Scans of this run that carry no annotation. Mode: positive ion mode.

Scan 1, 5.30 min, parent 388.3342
strong (>30%): 132.076 225.026 283.250
medium (5-30%): 114.062 133.079 207.011 223.045 284.253 299.049 388.335

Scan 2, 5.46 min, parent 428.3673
strong (>30%): 309.267
medium (5-30%): 310.270 311.273 428.367
weak (<5%): 95.054 109.072 125.069 135.092 324.315

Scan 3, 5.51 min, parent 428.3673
strong (>30%): 309.267
medium (5-30%): 310.270 428.368
weak (<5%): 311.275

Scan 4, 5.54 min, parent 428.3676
strong (>30%): 309.268
medium (5-30%): 310.271 428.368
weak (<5%): 81.037 95.055 311.275

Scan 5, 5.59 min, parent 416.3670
strong (>30%): 283.249 297.266
medium (5-30%): 284.253 298.270 416.367

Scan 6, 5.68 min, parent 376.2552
strong (>30%): 117.041 119.057 145.077 159.094
medium (5-30%): 86.028 131.059 146.080 160.099 171.095 376.254

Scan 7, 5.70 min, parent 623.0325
strong (>30%): 477.985 540.003 558.017 623.032
medium (5-30%): 331.943 393.963 413.971 415.965 455.982 475.990

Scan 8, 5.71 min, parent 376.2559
strong (>30%): 119.057 145.076 159.094
medium (5-30%): 86.027 117.043 120.061 131.059 146.081
weak (<5%): 160.097 185.111

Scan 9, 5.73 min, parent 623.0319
strong (>30%): 477.984 540.004 558.014 623.031
medium (5-30%): 331.944 393.964 413.971 415.967 455.983 475.990

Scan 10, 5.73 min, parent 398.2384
strong (>30%): 398.237
medium (5-30%): 283.251
weak (<5%): 245.207 297.262 396.224

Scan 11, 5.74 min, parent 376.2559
strong (>30%): 119.058 145.077 159.094
medium (5-30%): 86.027 117.041 120.063 131.058 146.079 160.097 376.254

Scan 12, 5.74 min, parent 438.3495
strong (>30%): 132.076 438.349
medium (5-30%): 114.063 133.081 183.128 229.135 323.282 326.196
weak (<5%): 230.139 309.263

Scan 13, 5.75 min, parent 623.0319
strong (>30%): 477.985 540.004 558.014 623.032
medium (5-30%): 331.943 393.963 413.969 415.966 455.981 475.989

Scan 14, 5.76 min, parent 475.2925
strong (>30%): 251.031 307.097 363.162
medium (5-30%): 252.033 308.100 364.167
weak (<5%): 269.047 311.282

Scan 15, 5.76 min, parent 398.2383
strong (>30%): 283.252 398.241
medium (5-30%): 297.266

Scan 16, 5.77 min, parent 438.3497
strong (>30%): 132.076 438.352
medium (5-30%): 86.063 183.128 211.126 229.140 309.268 326.193
weak (<5%): 133.078 251.110

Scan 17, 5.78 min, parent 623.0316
strong (>30%): 477.985 540.003 558.014 623.031
medium (5-30%): 331.943 393.963 413.971 415.967 455.983 475.990

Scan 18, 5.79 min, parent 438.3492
strong (>30%): 132.075 438.350
medium (5-30%): 114.061 133.079 183.128 211.126 229.137 309.266 326.196

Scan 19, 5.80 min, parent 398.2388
strong (>30%): 398.237
medium (5-30%): 123.053 283.241

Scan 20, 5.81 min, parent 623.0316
strong (>30%): 477.984 540.003 558.014 623.031
medium (5-30%): 331.944 393.964 413.971 415.966 455.982 475.990

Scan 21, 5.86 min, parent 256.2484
strong (>30%): 256.248
medium (5-30%): 88.044 102.061 116.078 119.055 130.096
weak (<5%): 97.034 172.147 186.168 214.201

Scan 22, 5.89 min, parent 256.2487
strong (>30%): 256.248
medium (5-30%): 88.043 102.060 116.080
weak (<5%): 95.054

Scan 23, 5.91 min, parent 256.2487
strong (>30%): 256.248
medium (5-30%): 88.044 102.061 116.080 130.095
weak (<5%): 91.021 121.075

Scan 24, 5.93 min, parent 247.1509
strong (>30%): 124.061
medium (5-30%): 98.030 107.032 120.052 125.061 148.061 154.050 165.089 189.091

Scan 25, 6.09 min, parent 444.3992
strong (>30%): 311.283 312.286 325.299
medium (5-30%): 326.301 444.399
weak (<5%): 104.961

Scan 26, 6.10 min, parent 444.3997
strong (>30%): 311.283
medium (5-30%): 312.287 325.299 444.399
weak (<5%): 313.287 326.306

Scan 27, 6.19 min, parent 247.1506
strong (>30%): 124.060 148.062
medium (5-30%): 83.027 98.029 107.029 120.053 165.094 172.094
weak (<5%): 189.096

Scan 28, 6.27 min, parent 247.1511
strong (>30%): 124.060
medium (5-30%): 98.030 107.031 120.052 125.063 148.063 154.050 165.089

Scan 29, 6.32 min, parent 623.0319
strong (>30%): 477.985 540.004 558.015 623.031
medium (5-30%): 331.944 393.963 413.970 415.966 455.983 475.990

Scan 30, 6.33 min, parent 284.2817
strong (>30%): 284.283
medium (5-30%): 74.026 88.043 123.090
weak (<5%): 67.018 100.046 102.064

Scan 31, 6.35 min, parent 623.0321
strong (>30%): 477.986 540.004 558.015 623.032
medium (5-30%): 331.943 393.963 413.971 415.966 455.983 475.989

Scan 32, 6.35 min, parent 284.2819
strong (>30%): 284.283
medium (5-30%): 69.035 93.039 102.063 103.060 135.089
weak (<5%): 88.045 97.070

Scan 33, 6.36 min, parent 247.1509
strong (>30%): 124.060
medium (5-30%): 98.030 107.032 120.052 148.063 154.048 165.091
weak (<5%): 103.026 125.063 153.045

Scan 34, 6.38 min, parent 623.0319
strong (>30%): 477.986 540.004 558.016 623.032
medium (5-30%): 331.943 393.964 413.970 415.966 455.982 475.989

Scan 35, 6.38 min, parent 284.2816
strong (>30%): 284.281
medium (5-30%): 88.043 95.054 97.035 102.062 107.056

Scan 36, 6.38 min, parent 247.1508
strong (>30%): 124.060 148.063
medium (5-30%): 107.031 120.053 125.064 154.049 165.094
weak (<5%): 83.028 172.088

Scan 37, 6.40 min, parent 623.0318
strong (>30%): 477.986 540.004 558.016 623.031
medium (5-30%): 331.942 393.964 413.970 415.966 455.983 475.988

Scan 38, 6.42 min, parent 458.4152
strong (>30%): 339.315
medium (5-30%): 340.319 341.323 458.411
weak (<5%): 267.105

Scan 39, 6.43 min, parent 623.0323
strong (>30%): 477.986 540.004 558.015 623.031
medium (5-30%): 331.944 393.962 413.971 415.966 455.984 475.989

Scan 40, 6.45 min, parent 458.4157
strong (>30%): 339.316 340.319
medium (5-30%): 458.410
weak (<5%): 223.074 256.250 341.319

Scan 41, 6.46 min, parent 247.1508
strong (>30%): 124.061 148.063
medium (5-30%): 83.026 107.032 120.054 125.061 165.089
weak (<5%): 154.050 172.091 189.092

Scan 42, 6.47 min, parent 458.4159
strong (>30%): 339.315 340.318
medium (5-30%): 172.957 184.872 289.080 345.153 458.414
weak (<5%): 341.321 455.340

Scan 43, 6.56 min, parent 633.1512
strong (>30%): 633.147
weak (<5%): 184.872 197.057 225.047 284.996 355.057 356.051 357.059 631.469

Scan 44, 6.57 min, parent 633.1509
strong (>30%): 633.147
weak (<5%): 184.865 197.058 225.047 227.026 284.996 301.048 357.061 631.338 631.472

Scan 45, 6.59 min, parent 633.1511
strong (>30%): 633.150
weak (<5%): 184.866 223.047 283.250 284.994 299.047 301.044 355.061 631.345 631.482

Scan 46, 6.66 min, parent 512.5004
strong (>30%): 256.248 283.249 512.498
medium (5-30%): 228.216 257.252 274.259 284.253 295.138 311.279 510.316

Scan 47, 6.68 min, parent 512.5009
strong (>30%): 256.248 283.251 512.501
medium (5-30%): 179.085 181.059 228.217 257.253 284.260 311.287 509.257

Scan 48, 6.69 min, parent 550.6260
strong (>30%): 550.626
weak (<5%): 165.032 211.128 229.137 230.143 296.318 298.337 326.207 547.370 547.455

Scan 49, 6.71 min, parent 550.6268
strong (>30%): 550.626
medium (5-30%): 229.133 298.336
weak (<5%): 123.054 200.120 311.282 475.413 489.274 547.402

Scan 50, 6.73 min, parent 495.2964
strong (>30%): 495.297
medium (5-30%): 441.204 493.228
weak (<5%): 363.163

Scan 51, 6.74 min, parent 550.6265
strong (>30%): 550.627
medium (5-30%): 229.137
weak (<5%): 80.916 95.055 123.091 184.868 283.254 298.333 548.455

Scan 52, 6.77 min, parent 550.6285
strong (>30%): 550.627
medium (5-30%): 229.138
weak (<5%): 123.013 184.869 211.122 283.248 298.338 326.196 413.260 547.362

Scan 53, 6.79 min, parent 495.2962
strong (>30%): 495.294
medium (5-30%): 184.868 493.269
weak (<5%): 164.088 263.107 307.099

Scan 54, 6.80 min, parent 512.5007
strong (>30%): 256.248 283.250 512.499
medium (5-30%): 184.868 228.214 257.250 274.258 284.252 311.283 510.347

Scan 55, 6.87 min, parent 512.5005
strong (>30%): 256.249 283.250 512.500
medium (5-30%): 184.870 257.249 274.259 284.254 311.292 509.307 510.316

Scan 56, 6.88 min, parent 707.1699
strong (>30%): 707.169
medium (5-30%): 357.061 495.255 551.326 705.524
weak (<5%): 123.013 286.993 537.484 607.395 704.512

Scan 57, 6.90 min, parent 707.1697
strong (>30%): 707.170
medium (5-30%): 495.269 607.389
weak (<5%): 355.065 357.060 537.483 551.326 663.451 705.370 705.495

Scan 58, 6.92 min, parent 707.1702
strong (>30%): 707.172
medium (5-30%): 495.264
weak (<5%): 299.048 356.064 537.483 551.322 607.382 663.452 705.388 705.491

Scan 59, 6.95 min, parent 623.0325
strong (>30%): 477.985 540.004 558.016 623.031
medium (5-30%): 331.944 393.963 413.971 415.967 455.982 475.989

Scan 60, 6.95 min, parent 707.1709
strong (>30%): 707.169
medium (5-30%): 184.870 495.263 537.486 551.325 552.330 607.382 663.455 705.390 705.481

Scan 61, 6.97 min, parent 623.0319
strong (>30%): 477.985 540.004 558.015 623.032
medium (5-30%): 331.943 393.963 413.971 415.966 455.983 475.989

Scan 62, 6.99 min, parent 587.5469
strong (>30%): 587.547
medium (5-30%): 519.258 558.008 585.492
weak (<5%): 251.076 527.440 584.364 585.453 586.039

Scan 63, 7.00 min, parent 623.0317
strong (>30%): 477.985 540.003 623.032
medium (5-30%): 331.944 393.962 413.972 415.965 455.982 475.988 558.015

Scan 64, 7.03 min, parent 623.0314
strong (>30%): 477.986 540.004 558.016 623.032
medium (5-30%): 331.944 393.962 413.971 415.965 455.983 475.988

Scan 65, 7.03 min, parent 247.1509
strong (>30%): 124.060
medium (5-30%): 83.027 107.030 148.063 165.091
weak (<5%): 98.028 120.052 125.061 154.049 245.125

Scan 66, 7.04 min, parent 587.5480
strong (>30%): 587.546
medium (5-30%): 519.258
weak (<5%): 184.870 226.931 263.117 311.283 520.258 585.445 585.482 585.536

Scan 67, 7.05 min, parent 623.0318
strong (>30%): 477.984 540.004 623.030
medium (5-30%): 331.943 393.963 413.970 415.965 455.981 475.990 558.014

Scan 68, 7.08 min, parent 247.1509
strong (>30%): 124.060
medium (5-30%): 107.030 125.063 148.063 165.090
weak (<5%): 149.065

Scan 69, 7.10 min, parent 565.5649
strong (>30%): 282.266 310.299
medium (5-30%): 281.285 283.268 284.281 299.294 309.316 311.300 312.306 327.323

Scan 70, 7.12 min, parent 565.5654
strong (>30%): 282.265 310.299
medium (5-30%): 281.282 283.271 284.280 299.293 309.316 311.301 312.308 327.325

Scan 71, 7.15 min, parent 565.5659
strong (>30%): 282.267 310.300
medium (5-30%): 281.283 283.265 284.282 299.294 309.314 311.302 327.326 563.383

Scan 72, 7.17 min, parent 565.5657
strong (>30%): 282.267 310.298
medium (5-30%): 281.280 283.270 284.278 299.291 309.317 311.302 312.313 327.327

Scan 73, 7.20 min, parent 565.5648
strong (>30%): 282.266 310.299
medium (5-30%): 281.283 283.268 299.295 300.298 309.314 311.304 312.312 327.326

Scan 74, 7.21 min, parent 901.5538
strong (>30%): 739.501 901.555
medium (5-30%): 497.267 659.330 740.500 741.509
weak (<5%): 299.243 361.064 898.500

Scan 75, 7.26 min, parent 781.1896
strong (>30%): 781.190
medium (5-30%): 116.116 355.064 357.060
weak (<5%): 105.040 223.044 299.051 356.060 361.011 373.094

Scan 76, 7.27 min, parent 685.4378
strong (>30%): 685.437
weak (<5%): 565.520

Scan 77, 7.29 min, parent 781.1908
strong (>30%): 781.188
medium (5-30%): 116.115 356.062
weak (<5%): 118.096 284.992 300.057 355.060 551.329 779.503 779.565

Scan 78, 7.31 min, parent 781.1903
strong (>30%): 781.190
medium (5-30%): 116.114 122.069 124.059 252.858 551.324 777.531 777.584 778.584

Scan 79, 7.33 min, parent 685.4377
strong (>30%): 685.437
weak (<5%): 565.518

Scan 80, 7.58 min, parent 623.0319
strong (>30%): 477.983 540.004 558.013 623.032
medium (5-30%): 331.947 351.949 393.961 415.965 455.982 475.990

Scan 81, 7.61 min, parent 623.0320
strong (>30%): 477.985 540.004 558.015 623.031
medium (5-30%): 331.942 393.963 413.971 415.966 455.977 475.988

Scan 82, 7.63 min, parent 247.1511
strong (>30%): 124.060
medium (5-30%): 83.028 107.031 125.063 148.064 165.090

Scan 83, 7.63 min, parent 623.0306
strong (>30%): 393.962 540.003 558.015 623.032
medium (5-30%): 331.945 413.973 415.966 455.982 475.989 477.985

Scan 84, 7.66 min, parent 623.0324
strong (>30%): 477.983 540.005 623.030
medium (5-30%): 289.931 393.964 413.971 455.982 457.975 475.991 558.011

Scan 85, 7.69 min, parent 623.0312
strong (>30%): 477.986 540.004 558.015 623.030
medium (5-30%): 331.944 393.959 415.967 455.980 475.990 541.008

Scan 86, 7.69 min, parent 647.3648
strong (>30%): 647.364
weak (<5%): 104.964 123.015 158.943 172.956 441.284 585.523 644.624 645.493 645.551

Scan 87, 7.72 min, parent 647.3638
strong (>30%): 647.364
weak (<5%): 123.014 158.940 172.957 226.935 441.290 585.521 645.338 645.447 645.546

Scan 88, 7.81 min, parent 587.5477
strong (>30%): 587.548
medium (5-30%): 519.257 520.260
weak (<5%): 158.942 176.993 184.870 209.062 585.450 585.486 585.528

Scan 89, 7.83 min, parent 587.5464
strong (>30%): 587.547
medium (5-30%): 519.259 520.268
weak (<5%): 132.961 172.955 353.148 497.273 521.268 585.329 585.446

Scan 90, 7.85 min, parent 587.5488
strong (>30%): 519.257 587.548
medium (5-30%): 158.941 520.260 585.457 585.527
weak (<5%): 90.944 123.012 184.865 585.420

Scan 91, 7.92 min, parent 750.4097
strong (>30%): 709.382 710.384 711.382
medium (5-30%): 88.081 712.384
weak (<5%): 226.934 685.432 693.337 713.390 750.415

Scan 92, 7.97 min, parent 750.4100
strong (>30%): 709.383 710.386 711.384
medium (5-30%): 88.080 685.433 712.383
weak (<5%): 240.951 701.413 713.391 747.567

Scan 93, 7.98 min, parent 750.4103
strong (>30%): 709.382 710.385 711.380
medium (5-30%): 88.081 712.385
weak (<5%): 226.935 240.951 685.436 693.357 713.392

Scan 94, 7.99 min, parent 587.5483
strong (>30%): 519.261 587.548
medium (5-30%): 497.278 520.262 585.454
weak (<5%): 90.942 132.961 158.942 211.077 585.529

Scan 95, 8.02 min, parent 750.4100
strong (>30%): 709.381 710.387 711.380
medium (5-30%): 712.384 713.387
weak (<5%): 88.080 226.934 685.439 693.346 695.348

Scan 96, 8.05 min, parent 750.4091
strong (>30%): 709.383 710.386 711.382
medium (5-30%): 88.080 685.436 693.352 712.383
weak (<5%): 226.936 240.954 713.395

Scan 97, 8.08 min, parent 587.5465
strong (>30%): 519.256 587.546
medium (5-30%): 520.263 585.448
weak (<5%): 90.945 158.942 177.029 195.080 207.078 437.189

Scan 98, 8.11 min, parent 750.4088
strong (>30%): 709.381 710.386 711.381
medium (5-30%): 88.079 226.934 240.950 712.379
weak (<5%): 685.430 695.339 750.407

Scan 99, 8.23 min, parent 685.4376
strong (>30%): 685.438
weak (<5%): 683.423

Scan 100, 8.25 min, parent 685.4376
strong (>30%): 685.437

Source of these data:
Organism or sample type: Propionibacterium sp.
Acquired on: impact HD
Sample: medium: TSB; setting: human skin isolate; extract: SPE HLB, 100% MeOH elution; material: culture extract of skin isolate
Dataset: Human Skin Microbiome Isolates
Tags: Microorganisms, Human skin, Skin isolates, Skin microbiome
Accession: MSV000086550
